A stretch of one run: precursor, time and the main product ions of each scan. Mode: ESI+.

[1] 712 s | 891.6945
879.742   100 / 874.760   11 / 623.511   11 / 618.545   12 / 604.544   23 / 603.532   11 / 602.529   6 / 597.478   9 / 594.545   6 / 592.538   44 / 591.529   17 / 579.523   5 / 578.518   14 / 577.518   12

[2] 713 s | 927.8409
910.793   93 / 654.553   34 / 630.554   100 / 629.549   54 / 628.539   98 / 627.535   47 / 606.556   23 / 605.549   23 / 604.538   35 / 602.524   44 / 601.521   27 / 600.507   30 / 578.521   30 / 577.519   24

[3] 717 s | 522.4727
445.143   100 / 217.015   35 / 95.088   35 / 55.070   26

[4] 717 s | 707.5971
707.599   100 / 690.567   6 / 689.596   9 / 602.529   3 / 555.523   3 / 445.368   3 / 441.295   6 / 429.367   8 / 427.358   15 / 410.342   3 / 408.320   4 / 217.123   3 / 177.092   3 / 165.092   20

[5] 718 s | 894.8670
894.862   100 / 881.754   12 / 877.733   23 / 876.713   4 / 623.508   3 / 614.625   10 / 614.485   6 / 612.609   9 / 599.504   28 / 597.488   40 / 573.487   14 / 547.472   4 / 264.269   9 / 262.254   8

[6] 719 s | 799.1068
799.102   15 / 781.070   2 / 605.077   32 / 587.061   6 / 525.483   3 / 524.475   2 / 411.048   100 / 393.037   3 / 217.019   58

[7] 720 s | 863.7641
846.747   9 / 604.538   47 / 603.533   28 / 592.541   12 / 590.521   67 / 589.519   36 / 578.527   26 / 577.520   11 / 576.507   57 / 575.502   29 / 566.519   38 / 565.519   24 / 564.508   100 / 563.505   54

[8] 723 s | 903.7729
900.895   6 / 886.789   10 / 630.554   2 / 623.500   7 / 621.484   4 / 606.551   20 / 605.545   14 / 604.537   100 / 603.533   56 / 602.521   24 / 601.517   14 / 599.503   4

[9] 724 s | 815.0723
815.071   31 / 812.140   2 / 797.062   67 / 621.041   91 / 603.031   100 / 599.507   4 / 519.440   2 / 517.429   6 / 500.918   3 / 445.028   4 / 427.012   52 / 411.046   3 / 324.908   5 / 232.989   2

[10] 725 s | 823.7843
606.552   5 / 605.548   2 / 578.523   70 / 577.519   31 / 552.508   19 / 551.505   10 / 550.492   100 / 549.488   53 / 548.474   2 / 525.478   3 / 524.476   55 / 523.473   32 / 522.460   5 / 521.458   3

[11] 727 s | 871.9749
854.731   51 / 853.725   9 / 615.498   21 / 600.508   63 / 599.504   27 / 598.493   13 / 597.488   6 / 589.484   12 / 577.519   13 / 576.506   17 / 575.504   11 / 574.491   100 / 573.488   54 / 572.477   6

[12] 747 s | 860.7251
843.741   19 / 603.534   8 / 601.519   87 / 600.507   3 / 589.520   14 / 587.504   28 / 578.521   4 / 577.519   4 / 575.504   30 / 573.488   10 / 563.503   100 / 562.493   7 / 561.488   82 / 263.238   4

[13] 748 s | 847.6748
845.064   4 / 830.731   21 / 604.537   4 / 602.523   80 / 601.519   32 / 576.507   66 / 575.504   33 / 574.492   59 / 573.488   29 / 550.492   100 / 549.488   60 / 548.477   70 / 547.472   41 / 263.238   4

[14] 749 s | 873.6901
873.692   6 / 871.006   3 / 856.748   39 / 838.738   3 / 602.524   20 / 601.520   9 / 600.509   60 / 599.504   28 / 578.524   4 / 576.508   100 / 575.505   55 / 574.493   20 / 573.489   10 / 263.238   3

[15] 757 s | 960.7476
960.744   100 / 943.794   2 / 942.724   2 / 925.787   6 / 902.731   7 / 891.710   2 / 878.729   15 / 875.712   9 / 661.612   2 / 631.568   1 / 615.499   2 / 603.537   2 / 577.521   2 / 575.502   3

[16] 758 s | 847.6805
830.733   21 / 812.724   3 / 604.538   4 / 602.524   80 / 601.520   31 / 576.507   63 / 575.505   33 / 574.492   57 / 573.489   27 / 550.492   100 / 549.488   57 / 548.476   70 / 547.473   49 / 263.238   5

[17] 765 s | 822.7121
820.145   3 / 805.729   2 / 605.547   6 / 577.519   68 / 576.507   6 / 551.503   19 / 549.488   100 / 548.476   7 / 525.480   5 / 524.475   6 / 523.473   56 / 522.462   3 / 521.456   6

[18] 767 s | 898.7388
895.935   2 / 881.760   33 / 863.749   3 / 603.534   4 / 601.520   100 / 600.508   5 / 599.504   61 / 577.519   3 / 263.238   3

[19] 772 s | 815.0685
815.071   44 / 797.060   65 / 621.041   97 / 603.031   100 / 445.025   4 / 427.013   53 / 324.909   4

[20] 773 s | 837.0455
837.051   14 / 819.042   100 / 643.024   51 / 626.998   2 / 577.518   2 / 563.504   4 / 537.494   3 / 448.995   65 / 393.038   14

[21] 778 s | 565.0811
565.083   8 / 371.055   100 / 353.045   3 / 329.008   15 / 310.998   6 / 268.951   3 / 195.037   27 / 116.969   3

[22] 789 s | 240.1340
240.137   100 / 223.156   4 / 223.123   5 / 198.123   9 / 198.089   11 / 195.037   18 / 164.078   5 / 158.015   10 / 156.052   4 / 155.083   5 / 127.087   48 / 116.968   8 / 98.977   4 / 85.042   30

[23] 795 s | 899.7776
899.788   100 / 882.762   9 / 602.523   22 / 601.520   12 / 600.505   10 / 599.499   5

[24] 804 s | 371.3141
371.316   2 / 353.044   8 / 329.009   29 / 310.998   13 / 295.003   3 / 268.951   12 / 195.037   100 / 184.857   6 / 159.016   3 / 134.979   5 / 129.056   2 / 116.969   55

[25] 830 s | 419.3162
419.310   67 / 358.964   10 / 336.194   13 / 314.985   10 / 314.955   3 / 299.014   20 / 275.163   9 / 225.159   5 / 195.037   48 / 154.936   7 / 149.025   100 / 127.150   5 / 116.970   13 / 111.091   6

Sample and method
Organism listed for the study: Homo sapiens/Rattus norvegicus
This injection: method: QTOF positive mode
Title: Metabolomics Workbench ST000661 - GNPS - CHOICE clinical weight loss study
